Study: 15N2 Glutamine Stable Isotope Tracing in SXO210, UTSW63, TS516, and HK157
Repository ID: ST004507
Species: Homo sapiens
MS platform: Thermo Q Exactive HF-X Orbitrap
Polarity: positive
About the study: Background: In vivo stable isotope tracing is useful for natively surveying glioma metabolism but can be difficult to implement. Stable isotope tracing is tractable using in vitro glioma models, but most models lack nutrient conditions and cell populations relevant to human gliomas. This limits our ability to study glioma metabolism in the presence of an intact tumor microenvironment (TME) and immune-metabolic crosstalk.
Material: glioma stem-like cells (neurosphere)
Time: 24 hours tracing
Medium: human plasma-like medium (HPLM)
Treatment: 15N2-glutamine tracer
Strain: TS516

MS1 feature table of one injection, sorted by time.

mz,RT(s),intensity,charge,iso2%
386.325,78,6.8e4,-,-
791.559,79,2.7e5,-,-
135.101,79,2.6e5,-,-
158.117,79,2.3e5,-,-
318.299,79,1.9e5,-,-
242.247,79,1.5e5,-,-
525.372,79,9.9e4,-,-
889.575,79,7.6e4,-,-
428.310,81,2.5e5,-,-
520.508,81,6.0e4,-,-
85.028,81,5.5e4,-,-
850.781,81,5.0e4,-,-
195.123,82,2.2e5,-,-
198.127,82,2.1e5,-,-
444.235,82,1.1e5,-,-
778.572,82,9.4e4,-,-
223.063,82,7.3e4,-,-
258.278,83,2.6e5,-,-
396.309,83,2.2e5,-,-
371.226,83,1.8e5,-,-
482.234,83,1.5e5,-,-
332.307,83,1.2e5,-,-
763.529,83,1.0e5,-,-
415.252,83,9.5e4,-,-
657.578,83,9.3e4,-,-
123.079,83,8.1e4,-,-
124.087,84,1.5e5,-,-
422.325,84,1.1e5,-,-
136.086,84,9.5e4,-,-
828.513,84,7.2e4,-,-
365.156,84,5.8e4,-,-
812.540,85,1.1e5,-,-
414.295,85,7.9e4,-,-
186.123,85,7.8e4,-,-
116.070,86,1.6e5,-,-
332.342,86,9.7e4,-,-
156.138,86,9.7e4,-,-
321.130,86,4.8e4,-,-
600.504,86,3.9e4,-,-
524.369,89,2.9e5,-,-
288.252,89,2.6e5,1,-
186.112,89,1.8e5,-,-
224.854,89,1.8e5,-,-
328.384,89,9.2e4,-,-
782.508,89,6.6e4,-,-
813.543,89,5.0e4,-,-
688.489,89,4.1e4,-,-
100.075,90,2.3e5,-,-
340.392,90,1.3e5,-,-
150.112,90,1.3e5,-,-
304.247,90,1.2e5,-,-
142.116,90,1.1e5,-,-
108.080,90,7.2e4,-,-
332.218,90,6.1e4,-,-
357.235,90,6.1e4,-,-
420.272,90,4.7e4,-,-
399.245,90,4.6e4,-,-
113.107,91,1.4e5,-,-
300.352,91,9.7e4,-,-
277.104,91,8.5e4,-,-
771.510,91,8.2e4,-,-
159.112,91,8.1e4,-,-
757.591,91,6.9e4,-,-
760.622,91,5.2e4,3,-
302.304,92,1.2e5,-,-
285.093,92,7.2e4,-,-
97.064,92,5.5e4,-,-
268.263,93,2.2e5,-,-
494.322,93,1.6e5,-,-
799.542,93,1.6e5,-,-
523.357,93,1.4e5,-,-
329.315,93,8.7e4,-,-
772.522,93,8.1e4,-,-
399.357,93,8.0e4,-,-
125.071,93,7.5e4,-,-
256.263,93,6.6e4,-,-
430.087,93,5.6e4,-,-
443.231,94,2.9e5,-,-
261.130,94,1.3e5,-,-
756.585,94,8.6e4,-,-
797.622,94,8.5e4,-,-
508.375,94,8.4e4,-,-
326.231,94,5.3e4,-,-
128.107,94,5.0e4,-,-
188.127,94,4.2e4,-,-
371.325,96,2.4e5,-,-
240.268,96,1.2e5,-,-
824.553,96,9.0e4,-,-
482.359,96,8.0e4,-,-
653.548,96,6.7e4,-,-
760.618,96,6.2e4,-,-
132.076,96,6.2e4,-,-
83.081,96,4.9e4,-,-
340.292,96,4.2e4,-,-
113.070,97,5.3e4,-,-
775.638,97,4.7e4,-,-
386.325,97,4.6e4,-,-
212.148,98,2.3e5,-,-
117.102,98,1.4e5,-,-
233.078,98,1.2e5,-,-
89.059,98,1.0e5,-,-
344.242,98,8.5e4,-,-
766.571,98,6.4e4,-,-
172.115,98,5.0e4,-,-
172.096,99,2.9e5,-,-
497.342,99,2.3e5,-,-
796.523,99,1.1e5,-,-
304.285,99,9.2e4,-,-
304.316,99,7.4e4,-,-
87.055,99,7.2e4,-,-
701.528,99,6.9e4,-,-
157.133,99,5.7e4,-,-
607.555,99,5.7e4,-,-
495.326,99,5.3e4,-,-
262.110,99,4.9e4,-,-
105.070,99,4.4e4,-,-
254.222,99,4.3e4,-,-
138.091,100,3.1e5,-,-
464.312,100,1.5e5,-,-
344.298,100,1.1e5,-,-
204.105,100,1.0e5,-,-
160.133,100,9.6e4,-,-
269.017,100,7.5e4,-,-
120.055,100,7.4e4,-,-
838.557,100,7.1e4,-,-
76.074,100,5.4e4,-,-
72.081,100,4.4e4,-,-
275.276,101,2.6e5,-,-
312.361,101,1.7e5,-,-
466.328,101,1.1e5,-,-
181.026,101,7.8e4,-,-
288.289,101,4.4e4,-,-
77.625,101,4.3e4,-,-
138.066,101,4.1e4,-,-
98.984,102,3.0e5,-,-
304.397,102,1.5e5,-,-
374.316,102,8.2e4,-,-
189.069,102,6.9e4,-,-
366.291,102,5.1e4,-,-
352.131,102,5.1e4,-,-
359.289,102,4.6e4,-,-
246.242,102,4.2e4,-,-
550.490,102,3.9e4,-,-
345.282,104,7.8e4,-,-
107.085,104,6.6e4,-,-
482.322,105,1.6e5,1,-
146.081,105,7.2e4,-,-
338.260,105,4.5e4,-,-
480.307,106,2.3e5,1,-
307.110,106,1.2e5,-,-
126.091,106,6.3e4,-,-
144.982,106,6.1e4,-,-
212.236,107,2.9e5,-,-
438.296,107,1.8e5,1,-
85.076,107,1.1e5,-,-
468.307,107,9.9e4,-,-
284.294,107,6.3e4,-,-
310.200,107,6.0e4,-,-
657.579,107,5.3e4,-,-
370.978,107,4.2e4,-,-
691.507,107,4.0e4,-,-
508.373,107,3.5e4,-,-
332.207,108,5.4e4,-,-
209.153,108,3.8e4,-,-
342.372,109,9.7e4,-,-
419.770,109,8.5e4,-,-
145.097,109,6.9e4,-,-
193.054,111,1.4e5,-,-
118.065,111,7.5e4,-,-
270.102,111,4.3e4,-,-
369.121,111,4.1e4,-,-
214.090,112,1.0e5,-,-
306.263,112,1.0e5,-,-
89.059,112,9.6e4,-,-
227.175,112,9.2e4,-,-
147.055,112,7.7e4,-,-
304.329,112,5.9e4,-,-
172.115,112,4.0e4,-,-
344.278,113,3.2e5,-,-
301.284,113,1.7e5,-,-
102.055,113,1.7e5,-,-
180.174,113,1.5e5,-,-
189.052,113,1.3e5,-,-
309.125,113,1.2e5,-,-
454.291,113,1.0e5,-,-
303.190,113,8.9e4,-,-
76.073,113,7.9e4,-,-
341.304,113,5.8e4,-,-
304.270,113,5.5e4,-,-
423.287,113,4.9e4,-,-
298.200,113,4.7e4,-,-
181.158,113,3.9e4,-,-
272.321,113,3.8e4,-,-
304.322,113,3.4e4,-,-
304.312,114,1.1e5,-,-
130.086,114,6.4e4,-,-
96.044,114,6.4e4,-,-
332.342,114,5.3e4,-,-
130.050,114,4.9e4,-,-
782.602,114,4.8e4,-,-
